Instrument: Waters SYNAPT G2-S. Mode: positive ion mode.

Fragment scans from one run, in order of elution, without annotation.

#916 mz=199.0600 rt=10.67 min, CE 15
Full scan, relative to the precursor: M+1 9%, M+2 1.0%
112.0371 593 / 115.0600 551 / 116.0500 593 / 125.0728 551 /
128.9098 488 / 140.0707 999 / 140.1034 558 / 143.0607 780 /
148.0801 531 / 152.0181 500 / 155.0844 518 / 169.1008 999 /
170.0722 593 / 170.1042 652

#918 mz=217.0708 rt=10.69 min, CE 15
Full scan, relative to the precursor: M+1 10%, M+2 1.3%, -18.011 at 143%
108.0784 600 / 123.0572 999 / 126.0549 618 / 128.0608 600 /
130.0838 419 / 130.1258 422 / 135.1041 511 / 142.0503 489 /
144.9827 511 / 169.9773 688 / 171.9735 577 / 173.1277 909 /
175.1002 910 / 202.1121 666

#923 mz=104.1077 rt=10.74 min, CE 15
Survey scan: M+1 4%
104.0852 999

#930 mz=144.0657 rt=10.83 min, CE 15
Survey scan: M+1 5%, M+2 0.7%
102.1695 689 / 114.0539 999 / 115.0529 758

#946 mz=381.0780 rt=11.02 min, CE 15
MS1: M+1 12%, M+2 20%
104.1084 127 / 128.9537 898 / 144.9294 86 / 148.9368 258 /
161.9924 122 / 177.0600 65 / 178.9455 999 / 186.9107 221 /
218.9372 60 / 219.0439 99 / 234.0417 91 / 271.0274 268 /
311.6793 70 / 340.8837 65

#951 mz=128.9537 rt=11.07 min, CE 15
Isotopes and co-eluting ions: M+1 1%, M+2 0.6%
107.6159 944 / 110.3650 888 / 125.3539 999

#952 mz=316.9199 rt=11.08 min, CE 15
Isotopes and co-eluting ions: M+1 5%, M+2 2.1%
128.9540 999

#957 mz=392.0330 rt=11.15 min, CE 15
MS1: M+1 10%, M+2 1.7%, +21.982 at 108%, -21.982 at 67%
124.9373 733 / 128.9547 240 / 142.9483 233 / 164.9306 45 /
180.0248 138 / 186.9129 76 / 256.9807 119 / 290.0845 462 /
291.0926 61 / 292.8776 38 / 374.0224 999 / 375.0269 135 /
392.0334 437

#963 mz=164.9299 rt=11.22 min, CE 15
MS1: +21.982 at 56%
124.9368 354 / 139.9977 312 / 164.9317 999

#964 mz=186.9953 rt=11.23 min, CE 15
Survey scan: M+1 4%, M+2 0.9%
130.0857 999

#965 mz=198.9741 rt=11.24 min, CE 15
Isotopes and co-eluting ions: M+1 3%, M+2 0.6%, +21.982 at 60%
109.8264 383 / 110.0858 404 / 118.9975 999 / 138.5057 765 /
195.2692 510 / 198.9758 552

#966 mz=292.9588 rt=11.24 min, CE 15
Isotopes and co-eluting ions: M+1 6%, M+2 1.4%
128.9539 999

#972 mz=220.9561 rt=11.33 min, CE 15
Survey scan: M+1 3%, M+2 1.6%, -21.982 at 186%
119.0741 357 / 135.0677 404 / 145.0682 571 / 149.0422 523 /
164.9287 999 / 192.1241 664

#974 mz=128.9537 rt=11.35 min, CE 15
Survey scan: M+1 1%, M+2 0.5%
101.0550 489 / 111.1508 999 / 112.9322 425 / 126.8466 638

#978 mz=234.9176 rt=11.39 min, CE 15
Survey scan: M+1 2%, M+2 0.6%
114.0569 83 / 124.9383 79 / 128.9500 254 / 128.9544 999 /
129.1606 125 / 133.0543 229 / 137.0162 146 / 144.0808 175 /
164.9310 601 / 175.8128 96 / 178.1004 121 / 191.0924 87 /
220.9625 92 / 233.1432 96

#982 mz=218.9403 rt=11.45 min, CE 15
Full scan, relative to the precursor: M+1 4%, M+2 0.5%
100.1127 999 / 115.0004 46 / 116.8598 238 / 117.0691 77 /
124.9347 43 / 133.1615 43 / 134.0179 49 / 164.9292 43 /
165.1361 71 / 189.0945 71 / 190.9962 96 / 207.0343 93

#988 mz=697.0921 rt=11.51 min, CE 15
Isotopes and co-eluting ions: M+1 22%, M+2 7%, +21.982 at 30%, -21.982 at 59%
142.9492 76 / 156.0152 328 / 164.9300 671 / 256.9797 129 /
278.9592 95 / 352.0608 694 / 353.0625 112 / 368.0230 277 /
390.0035 999 / 391.0059 114 / 435.9939 116 / 454.0103 283 /
638.0506 90 / 697.0928 793

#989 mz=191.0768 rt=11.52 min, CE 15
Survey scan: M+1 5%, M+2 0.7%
103.0279 415 / 107.0495 528 / 107.0854 792 / 131.0602 489 /
133.0487 490 / 135.0462 358 / 136.1126 377 / 173.0941 283 /
175.1215 320 / 177.1373 320 / 191.0730 999

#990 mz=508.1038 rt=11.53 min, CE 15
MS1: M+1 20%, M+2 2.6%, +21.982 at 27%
128.9544 117 / 136.0619 999 / 137.0651 94 / 164.9334 75 /
200.9294 50 / 200.9351 68 / 216.9868 77 / 293.1010 134 /
305.0089 60 / 315.0846 49 / 403.0712 57 / 428.0395 58 /
437.1489 94 / 459.1291 51

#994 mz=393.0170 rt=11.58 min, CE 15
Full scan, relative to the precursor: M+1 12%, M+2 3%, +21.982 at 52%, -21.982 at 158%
121.0658 66 / 124.9393 218 / 128.9551 59 / 142.9492 999 /
159.0283 187 / 181.0094 809 / 182.0114 59 / 238.9693 145 /
256.9785 686 / 257.9841 64 / 258.9972 62 / 272.9825 79 /
291.0725 76 / 393.0170 174

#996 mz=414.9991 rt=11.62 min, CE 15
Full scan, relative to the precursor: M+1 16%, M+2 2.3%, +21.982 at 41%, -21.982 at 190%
122.0692 254 / 128.9535 999 / 164.9326 310 / 181.0121 835 /
186.9135 512 / 202.8875 351 / 202.9890 487 / 220.1006 238 /
227.1168 233 / 281.9732 305 / 284.1104 243 / 315.2136 274 /
396.2588 228 / 414.9947 321

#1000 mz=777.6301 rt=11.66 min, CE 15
110.0703 298 / 156.0765 217 / 326.4067 120 / 426.0327 114 /
667.9731 101 / 711.5655 113 / 727.0134 97 / 751.6230 151 /
764.3986 90 / 767.1281 105 / 772.8652 97 / 775.6863 105 /
777.6232 646 / 777.6407 999

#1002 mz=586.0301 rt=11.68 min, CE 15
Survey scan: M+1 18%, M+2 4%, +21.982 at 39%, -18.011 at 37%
124.9331 206 / 124.9376 352 / 191.0786 259 / 222.9131 999 /
238.9682 383 / 250.0934 486 / 318.9332 797 / 318.9410 236 /
336.9487 227 / 374.0217 220 / 467.2766 214 / 471.9969 702 /
566.2650 202 / 568.0233 266

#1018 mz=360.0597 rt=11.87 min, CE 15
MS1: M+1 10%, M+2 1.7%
104.1081 40 / 125.0000 211 / 143.0325 62 / 166.0582 55 /
166.0641 100 / 184.0728 999 / 246.0269 35 / 264.0402 40

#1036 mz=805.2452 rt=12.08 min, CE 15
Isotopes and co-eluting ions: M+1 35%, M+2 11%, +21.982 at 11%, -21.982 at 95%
185.0922 30 / 192.0617 30 / 263.0632 51 / 271.0666 29 /
289.0819 28 / 299.0854 58 / 321.1052 30 / 400.1086 52 /
418.1160 31 / 428.1273 36 / 529.1519 117 / 547.1609 46 /
658.1923 27 / 805.2454 999

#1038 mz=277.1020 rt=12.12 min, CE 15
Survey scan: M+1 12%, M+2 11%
120.0596 40 / 130.0529 41 / 130.0861 43 / 133.0773 56 /
134.0714 57 / 146.1541 43 / 153.0697 59 / 154.0762 39 /
154.0816 40 / 171.0378 53 / 173.0534 52 / 184.0412 39 /
201.0467 999 / 202.0499 110

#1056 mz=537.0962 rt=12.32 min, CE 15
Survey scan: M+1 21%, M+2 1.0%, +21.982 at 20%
126.0566 154 / 130.0510 299 / 136.0614 999 / 142.0511 90 /
148.0640 127 / 160.0298 84 / 224.0759 83 / 231.0418 411 /
281.0500 143 / 283.0457 116 / 293.0984 141 / 342.0137 84 /
494.8380 83 / 507.9987 92

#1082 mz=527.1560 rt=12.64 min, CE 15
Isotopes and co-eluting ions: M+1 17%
185.0419 21 / 200.9330 23 / 207.8709 32 / 312.0490 26 /
314.9627 25 / 330.0602 28 / 334.0276 58 / 347.0927 82 /
347.0997 30 / 365.1037 168 / 366.1066 25 / 432.0074 24 /
467.1333 36 / 527.1559 999

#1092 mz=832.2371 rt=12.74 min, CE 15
129.1018 229 / 221.0836 485 / 266.9987 330 / 268.0006 145 /
281.0506 845 / 341.0166 330 / 342.0186 147 / 355.0677 999 /
355.0767 288 / 356.0685 402 / 357.0678 207 / 400.9809 179 /
783.6852 166 / 803.1417 126

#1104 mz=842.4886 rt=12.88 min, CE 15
213.0899 284 / 332.9373 287 / 389.1792 284 / 519.2377 287 /
570.5847 424 / 728.3434 287 / 741.7673 999 / 767.3708 298 /
788.0341 294 / 798.5603 375 / 801.3639 277 / 810.3678 312 /
815.3559 312 / 840.6172 375

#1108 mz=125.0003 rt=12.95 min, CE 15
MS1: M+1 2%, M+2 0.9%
125.0005 999 / 125.2642 274

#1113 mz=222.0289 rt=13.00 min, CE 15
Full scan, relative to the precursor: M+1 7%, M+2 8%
104.0481 552 / 109.0797 579 / 123.0767 999 / 126.1410 920 /
132.1008 759 / 137.0814 894 / 160.0787 999 / 181.1588 631 /
181.9586 815 / 183.9594 683 / 193.0028 841 / 193.9301 552 /
207.1448 526 / 208.1402 579

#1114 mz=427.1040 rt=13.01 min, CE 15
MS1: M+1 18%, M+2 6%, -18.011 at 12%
136.0631 267 / 143.1204 61 / 158.9507 190 / 166.9572 86 /
184.9673 341 / 185.9665 53 / 202.9752 34 / 220.9060 65 /
244.0398 999 / 245.0393 109 / 246.9207 30 / 350.0230 188 /
351.0220 31 / 368.0345 65

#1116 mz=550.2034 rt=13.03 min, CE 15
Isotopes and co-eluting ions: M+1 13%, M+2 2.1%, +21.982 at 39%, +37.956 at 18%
104.1071 108 / 125.0007 39 / 130.0484 36 / 184.0731 999 /
185.0783 35 / 231.0433 48 / 367.1369 181 / 367.1494 30

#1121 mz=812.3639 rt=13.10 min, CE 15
104.0545 524 / 110.0712 805 / 120.0810 999 / 129.1010 590 /
167.0827 602 / 226.1182 626 / 561.2470 603 / 591.3083 635 /
646.3042 506 / 672.3560 534 / 689.1379 492 / 692.9828 525 /
793.4971 506 / 793.6238 617

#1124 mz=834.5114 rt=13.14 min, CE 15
105.8602 319 / 120.0819 275 / 122.9797 247 / 163.9320 241 /
221.0822 251 / 281.0521 463 / 355.0651 411 / 356.0666 293 /
357.0639 377 / 384.3701 271 / 392.7363 236 / 741.3624 275 /
759.8887 341 / 793.3519 999

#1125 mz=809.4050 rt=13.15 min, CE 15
110.0725 577 / 120.0814 978 / 428.0323 999 / 602.3346 538 /
739.2692 507 / 739.3706 520 / 745.5910 668 / 758.3322 646 /
769.5584 729 / 783.1370 520 / 795.8774 624 / 801.4151 613 /
806.3562 599 / 807.6207 620

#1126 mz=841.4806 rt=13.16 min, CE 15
110.0720 859 / 120.0815 999 / 129.1040 618 / 136.0759 564 /
199.1084 553 / 202.9430 664 / 426.2050 495 / 632.3029 585 /
682.8998 482 / 723.1938 564 / 746.3528 585 / 775.9443 729 /
781.1950 509 / 827.5499 581

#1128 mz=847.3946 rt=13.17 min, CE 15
110.0706 936 / 185.0909 591 / 256.1274 556 / 574.9897 741 /
734.9586 702 / 774.6944 560 / 783.8610 858 / 808.6105 707 /
809.7455 599 / 827.9707 814 / 841.7032 721 / 842.2134 595 /
843.4199 999 / 845.7473 770

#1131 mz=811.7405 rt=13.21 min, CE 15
101.0719 47 / 120.0821 82 / 129.0663 162 / 129.1044 87 /
240.0978 58 / 332.1438 59 / 465.2157 57 / 522.0756 52 /
767.3867 48 / 767.7591 48 / 806.0846 60 / 806.4102 63 /
808.0977 49 / 811.7419 999

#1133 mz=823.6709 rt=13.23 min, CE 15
110.0718 873 / 120.0806 716 / 569.4583 474 / 627.3397 422 /
752.4749 545 / 774.0630 438 / 797.6582 596 / 802.9402 605 /
809.7743 565 / 812.6472 873 / 816.0482 442 / 820.0329 999 /
820.4457 533 / 823.6620 458

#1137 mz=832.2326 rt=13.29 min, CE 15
129.1040 219 / 147.0653 426 / 207.0309 217 / 221.0806 649 /
221.0858 746 / 266.9969 406 / 281.0503 999 / 341.0193 328 /
355.0648 757 / 355.0732 962 / 356.0703 632 / 756.1779 268 /
760.2274 220 / 802.6664 231

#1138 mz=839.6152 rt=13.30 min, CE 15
110.0710 632 / 120.0791 477 / 120.0835 474 / 129.1012 423 /
136.0754 700 / 730.3466 460 / 776.5529 491 / 782.8060 566 /
804.7657 433 / 811.6252 477 / 815.9725 999 / 824.8538 433 /
831.0104 474 / 831.9934 440

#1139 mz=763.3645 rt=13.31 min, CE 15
120.0822 562 / 129.1045 999 / 136.0769 969 / 157.0611 445 /
227.1033 460 / 361.1775 455 / 458.6947 430 / 540.7487 411 /
620.5619 435 / 703.0825 421 / 737.9688 426 / 747.5317 484 /
755.3888 484 / 760.9373 421

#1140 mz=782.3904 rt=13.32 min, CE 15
110.0715 788 / 120.0806 731 / 177.0557 797 / 438.7148 755 /
695.3713 830 / 699.5346 780 / 709.8653 714 / 755.4777 780 /
764.5511 896 / 767.4138 786 / 767.4956 780 / 768.7709 722 /
777.1865 847 / 780.8856 999

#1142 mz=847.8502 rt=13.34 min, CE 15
108.9754 999 / 110.0708 394 / 110.0743 406 / 122.1390 738 /
129.1019 487 / 144.0435 377 / 182.2139 440 / 227.0207 370 /
241.1333 736 / 776.8370 446 / 802.5131 491 / 831.1603 446 /
839.1155 516 / 846.0521 460

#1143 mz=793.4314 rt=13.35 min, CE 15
110.0716 557 / 129.1014 999 / 169.0957 577 / 169.1335 557 /
641.1924 473 / 679.1985 581 / 683.5571 445 / 703.2661 431 /
706.2118 421 / 717.0009 549 / 743.5980 449 / 764.5336 461 /
782.8735 501 / 783.8630 569

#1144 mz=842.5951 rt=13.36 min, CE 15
110.0723 912 / 120.0819 975 / 129.1037 527 / 332.3729 441 /
746.3398 395 / 752.4663 552 / 784.7803 845 / 807.7944 389 /
812.3974 380 / 818.6699 430 / 819.1377 999 / 822.6081 546 /
827.1252 563 / 838.6067 531

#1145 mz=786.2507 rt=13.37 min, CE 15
110.0713 34 / 129.1024 49 / 136.0617 27 / 306.1633 30 /
325.1905 22 / 374.2313 21 / 686.1799 36 / 686.1978 42 /
687.1895 24 / 731.3988 26 / 752.2310 21 / 763.4311 22 /
777.9788 29 / 786.2504 999

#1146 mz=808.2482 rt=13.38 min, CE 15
110.0701 521 / 129.1017 999 / 245.1294 344 / 285.1375 273 /
380.7155 383 / 398.9400 268 / 633.5243 318 / 707.5840 242 /
727.1567 313 / 731.4388 363 / 734.9094 237 / 761.8782 372 /
794.9255 299 / 801.9921 349

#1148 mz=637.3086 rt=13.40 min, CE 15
123.9897 206 / 129.1028 999 / 130.9140 356 / 141.0853 231 /
172.8059 165 / 213.0853 211 / 226.1221 165 / 232.2773 168 /
269.0572 182 / 423.6848 258 / 485.6819 315 / 587.2416 223 /
631.3112 198 / 637.3080 902

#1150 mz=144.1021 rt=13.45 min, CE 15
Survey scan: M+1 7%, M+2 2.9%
143.0802 999

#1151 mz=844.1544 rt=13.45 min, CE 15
110.0723 886 / 120.0811 734 / 129.1020 999 / 186.1215 534 /
195.0764 518 / 710.9385 500 / 727.1772 534 / 818.2302 578 /
827.3627 546 / 830.1026 434 / 834.2643 590 / 834.7540 400 /
836.4078 443 / 842.4529 467

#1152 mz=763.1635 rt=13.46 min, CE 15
110.0710 999 / 129.1016 639 / 147.0753 325 / 155.1199 377 /
169.0567 417 / 199.1084 461 / 209.1395 333 / 376.1926 329 /
565.2821 325 / 665.3209 412 / 722.8943 435 / 747.8394 458 /
750.0489 340 / 754.3259 333

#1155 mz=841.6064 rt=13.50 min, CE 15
110.0715 888 / 120.0817 480 / 129.1028 999 / 130.0518 488 /
745.3775 475 / 801.8975 457 / 813.1956 466 / 816.8181 519 /
832.5103 668 / 832.6528 446 / 837.4043 700 / 839.0273 547 /
839.1260 625 / 839.7970 677

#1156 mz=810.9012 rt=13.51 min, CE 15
110.0722 999 / 120.0814 792 / 129.1038 399 / 130.0526 424 /
185.0883 415 / 745.2951 510 / 749.1677 425 / 750.3516 408 /
757.5297 979 / 760.9727 428 / 788.8815 517 / 789.2874 517 /
795.5601 418 / 803.7704 782

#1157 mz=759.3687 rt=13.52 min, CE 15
110.0711 265 / 129.1034 157 / 147.0663 289 / 207.0314 221 /
221.0843 302 / 281.0507 999 / 282.0525 203 / 326.9635 144 /
341.0198 648 / 342.0149 125 / 355.0689 226 / 415.0325 136 /
429.0871 163 / 759.3627 129

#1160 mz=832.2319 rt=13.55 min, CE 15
110.0722 330 / 119.0321 315 / 129.1034 389 / 188.8949 391 /
221.0843 355 / 281.0504 999 / 355.0703 757 / 356.0691 577 /
769.1766 431 / 809.3853 342 / 811.8347 569 / 813.8793 313 /
819.6572 559 / 824.9965 476

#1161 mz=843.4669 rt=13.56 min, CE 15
110.0714 999 / 129.1039 490 / 267.1073 352 / 766.6971 404 /
768.4041 508 / 796.1828 370 / 796.8986 408 / 810.8226 609 /
824.7280 487 / 827.5737 362 / 827.9283 342 / 829.2776 490 /
830.1299 357 / 840.3040 404

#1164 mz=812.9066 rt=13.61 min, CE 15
110.0721 999 / 120.0823 466 / 129.1035 925 / 130.0489 499 /
183.1493 429 / 323.1661 522 / 580.5471 419 / 590.9785 453 /
776.7163 390 / 776.8992 485 / 793.6436 843 / 802.2397 445 /
805.8541 445 / 810.4039 455

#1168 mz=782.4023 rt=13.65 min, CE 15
110.0720 999 / 120.0814 373 / 129.1020 634 / 136.0615 322 /
675.2982 322 / 687.5956 312 / 714.3854 284 / 730.3638 310 /
750.1246 262 / 753.9403 286 / 761.7150 274 / 762.5037 270 /
768.5458 292 / 779.7291 257

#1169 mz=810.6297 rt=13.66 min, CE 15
110.0711 999 / 129.1036 857 / 235.1216 390 / 713.4158 342 /
719.5414 419 / 753.3871 309 / 771.3453 416 / 774.3621 319 /
789.5172 298 / 790.8601 321 / 792.0444 396 / 793.2438 325 /
803.7654 680 / 807.9775 530

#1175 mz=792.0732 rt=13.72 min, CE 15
110.0720 485 / 120.0797 266 / 129.1019 532 / 129.1055 292 /
235.1192 222 / 678.2133 254 / 718.3572 212 / 773.3801 239 /
774.3981 194 / 779.4075 250 / 784.8758 254 / 788.2014 210 /
789.0921 257 / 792.0775 999

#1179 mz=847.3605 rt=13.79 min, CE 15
110.0719 852 / 120.0794 275 / 129.1032 999 / 782.9807 273 /
790.4952 264 / 791.1312 406 / 812.7512 402 / 821.4048 339 /
825.8639 453 / 832.6569 430 / 834.7902 372 / 836.0111 311 /
840.6201 282 / 842.6046 280

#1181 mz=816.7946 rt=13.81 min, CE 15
110.0722 999 / 129.0671 342 / 129.1018 866 / 130.0517 417 /
741.7158 475 / 754.9565 445 / 757.4796 342 / 765.3743 386 /
774.7991 359 / 779.8226 345 / 796.7252 553 / 798.4863 498 /
803.0720 406 / 805.2974 517

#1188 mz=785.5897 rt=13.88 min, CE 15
110.0714 999 / 129.1026 849 / 136.0774 492 / 197.1253 559 /
689.0933 362 / 711.6802 404 / 725.7405 556 / 733.3619 597 /
736.5981 414 / 737.7603 431 / 740.4011 421 / 747.8597 552 /
751.3535 459 / 767.6465 387

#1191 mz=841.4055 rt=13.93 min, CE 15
110.0723 999 / 129.1033 932 / 130.0493 344 / 746.9526 261 /
752.3687 318 / 755.8752 256 / 761.9592 240 / 774.4686 287 /
799.8912 244 / 817.0598 254 / 825.3127 328 / 832.6743 271 /
834.1239 371 / 835.5422 301

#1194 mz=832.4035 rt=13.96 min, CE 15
110.0709 847 / 129.1040 730 / 130.0503 640 / 221.0834 984 /
221.0994 460 / 281.0509 999 / 355.0718 617 / 356.0657 639 /
758.7136 490 / 798.5476 454 / 822.4142 443 / 827.8000 421 /
828.2782 812 / 832.3925 564

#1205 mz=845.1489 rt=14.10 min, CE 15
110.0712 999 / 120.0810 677 / 129.0669 633 / 129.1015 694 /
702.7519 581 / 720.6622 577 / 755.2187 742 / 766.6295 634 /
802.9310 928 / 810.5351 856 / 818.5730 989 / 818.7258 598 /
830.5220 577 / 837.0546 504

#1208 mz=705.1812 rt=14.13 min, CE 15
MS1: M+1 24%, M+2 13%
100.9995 5 / 108.0151 5 / 159.9692 5 / 177.0221 8 /
214.0780 6 / 216.2259 7 / 419.4355 5 / 545.4596 8 /
701.8686 7 / 705.1820 999

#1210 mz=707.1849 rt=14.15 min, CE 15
120.0797 44 / 129.1043 57 / 173.1316 22 / 266.1491 21 /
468.0712 23 / 486.2597 22 / 537.9659 26 / 546.3063 33 /
617.7175 24 / 626.3079 26 / 648.3134 31 / 668.6453 31 /
669.0327 24 / 707.1823 999

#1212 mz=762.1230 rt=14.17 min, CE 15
110.0706 553 / 120.0819 699 / 129.1021 828 / 136.0767 999 /
231.1265 306 / 283.0519 315 / 387.1862 343 / 690.3693 329 /
700.3599 322 / 713.4940 314 / 715.9711 422 / 719.4019 360 /
732.6775 301 / 748.2931 453

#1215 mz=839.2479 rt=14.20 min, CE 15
110.0719 999 / 129.0653 378 / 129.1026 590 / 244.0471 404 /
283.1387 369 / 527.3016 371 / 800.7894 530 / 811.0145 404 /
821.4340 415 / 825.4435 356 / 829.1161 389 / 832.4146 677 /
833.7267 592 / 834.5289 655

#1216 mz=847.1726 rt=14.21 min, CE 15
120.0792 712 / 129.1026 999 / 136.0759 734 / 732.9715 811 /
737.0836 638 / 737.6735 602 / 762.0994 622 / 784.7514 562 /
796.7360 614 / 805.7995 606 / 809.0246 622 / 833.1882 561 /
844.0789 570 / 847.1788 754

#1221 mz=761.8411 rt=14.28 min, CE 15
110.0724 864 / 120.0826 759 / 129.1038 999 / 136.0773 814 /
155.0828 280 / 159.0907 209 / 217.1367 217 / 281.0476 352 /
282.0507 244 / 387.1856 529 / 731.2123 206 / 731.4506 256 /
735.7260 348 / 756.2302 223

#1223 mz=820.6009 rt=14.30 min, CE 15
110.0723 647 / 129.1045 939 / 136.0766 999 / 185.0925 852 /
684.8555 743 / 685.5128 549 / 693.3804 589 / 728.3874 939 /
732.7434 907 / 771.0510 526 / 789.2063 544 / 802.4364 599 /
810.3929 535 / 818.2144 694

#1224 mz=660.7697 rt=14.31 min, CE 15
129.1032 999 / 226.1193 137 / 240.1386 130 / 437.1528 171 /
551.3311 120 / 615.7111 155 / 616.3401 133 / 619.1106 128 /
635.3212 134 / 652.1505 121 / 656.0527 128 / 656.5583 141 /
657.7491 122 / 658.8342 231

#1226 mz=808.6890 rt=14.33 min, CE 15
110.0710 983 / 129.1030 691 / 133.1075 544 / 246.0561 434 /
426.4646 446 / 706.8889 436 / 759.7812 894 / 770.8263 633 /
779.4223 555 / 787.9020 561 / 790.4712 499 / 795.4371 538 /
803.9096 999 / 804.4601 603

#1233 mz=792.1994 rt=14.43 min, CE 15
110.0702 642 / 120.0807 962 / 129.1037 808 / 136.0768 652 /
181.0976 969 / 485.2232 741 / 550.0687 662 / 689.6628 638 /
731.3527 735 / 755.4174 847 / 769.9909 820 / 772.4101 623 /
777.2568 999 / 785.9302 645

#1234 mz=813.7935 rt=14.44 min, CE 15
110.0711 532 / 120.0811 803 / 129.1015 999 / 136.0761 821 /
740.9272 499 / 741.5612 510 / 751.8732 592 / 787.4286 513 /
792.8401 662 / 804.5704 636 / 806.1923 729 / 806.2531 480 /
808.0570 584 / 810.4133 573

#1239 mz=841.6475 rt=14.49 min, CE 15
110.0724 999 / 120.0805 384 / 129.1020 747 / 136.0744 455 /
701.2120 379 / 763.4035 371 / 767.3666 455 / 800.0740 730 /
801.8574 379 / 810.5896 398 / 815.2775 406 / 826.7255 441 /
830.4744 831 / 836.9702 373

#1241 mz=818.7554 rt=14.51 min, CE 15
110.0706 661 / 120.0822 231 / 129.1026 999 / 136.0754 510 /
691.8582 218 / 701.2142 227 / 716.5020 311 / 719.5444 245 /
760.3796 274 / 761.8997 235 / 764.6737 241 / 790.4916 230 /
800.5617 274 / 810.7040 400

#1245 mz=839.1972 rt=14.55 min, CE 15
110.0726 999 / 120.0807 620 / 136.0750 699 / 729.5449 599 /
753.0541 596 / 793.7614 599 / 814.2542 617 / 815.6212 592 /
816.6206 579 / 820.9918 585 / 821.9940 813 / 823.1474 792 /
836.5891 664 / 837.4537 706

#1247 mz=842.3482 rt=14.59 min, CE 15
110.0710 530 / 120.0801 653 / 129.1030 999 / 136.0762 671 /
169.1322 378 / 721.7609 560 / 746.6085 380 / 747.3970 395 /
770.3726 423 / 785.5115 386 / 792.1967 555 / 811.4548 580 /
830.9348 671 / 837.4206 426

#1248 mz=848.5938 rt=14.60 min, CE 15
110.0729 569 / 129.1031 999 / 213.0881 333 / 217.1347 287 /
509.1472 250 / 761.0238 607 / 765.3741 269 / 785.8651 243 /
807.4125 270 / 809.0678 320 / 825.5444 290 / 825.8395 328 /
827.0460 255 / 832.3661 266

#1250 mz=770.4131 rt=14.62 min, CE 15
108.8827 502 / 110.0716 835 / 124.1449 566 / 129.1032 999 /
149.0896 559 / 150.1029 448 / 165.0668 448 / 184.0055 530 /
184.9287 542 / 197.9789 697 / 279.7088 566 / 736.1816 448 /
744.4632 660 / 764.7341 470

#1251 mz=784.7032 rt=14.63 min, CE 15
104.0544 505 / 110.0710 920 / 120.0807 861 / 129.1036 999 /
136.0776 628 / 184.0749 607 / 187.1447 494 / 660.8995 399 /
676.3472 723 / 699.2737 406 / 767.0774 399 / 767.5745 558 /
778.1495 410 / 782.4203 841

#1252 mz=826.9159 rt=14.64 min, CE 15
110.0715 440 / 120.0821 622 / 129.1026 999 / 344.2108 402 /
346.8271 782 / 645.8580 342 / 721.3676 347 / 748.5695 420 /
756.6712 347 / 783.0326 402 / 788.2419 671 / 800.3923 535 /
806.0623 402 / 814.2858 501

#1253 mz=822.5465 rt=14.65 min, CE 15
120.0791 725 / 129.1022 999 / 710.0748 595 / 725.2529 482 /
725.7303 565 / 725.8840 520 / 730.3922 426 / 747.6859 459 /
762.0214 593 / 789.2557 440 / 792.5919 538 / 804.4134 579 /
808.6873 429 / 820.2836 572

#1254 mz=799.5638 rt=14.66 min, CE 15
110.0711 630 / 120.0817 982 / 129.0996 545 / 129.1042 999 /
181.0981 779 / 359.1742 643 / 643.1177 543 / 745.9158 648 /
774.0402 561 / 774.9791 693 / 781.6320 571 / 782.3553 584 /
785.5685 571 / 795.6631 739

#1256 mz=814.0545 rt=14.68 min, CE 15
110.0721 595 / 120.0829 487 / 127.8320 382 / 129.1020 999 /
150.9274 511 / 277.1538 402 / 745.4779 464 / 746.4541 487 /
763.8165 551 / 766.6605 542 / 792.0714 374 / 806.2845 404 /
809.0977 372 / 812.3934 382
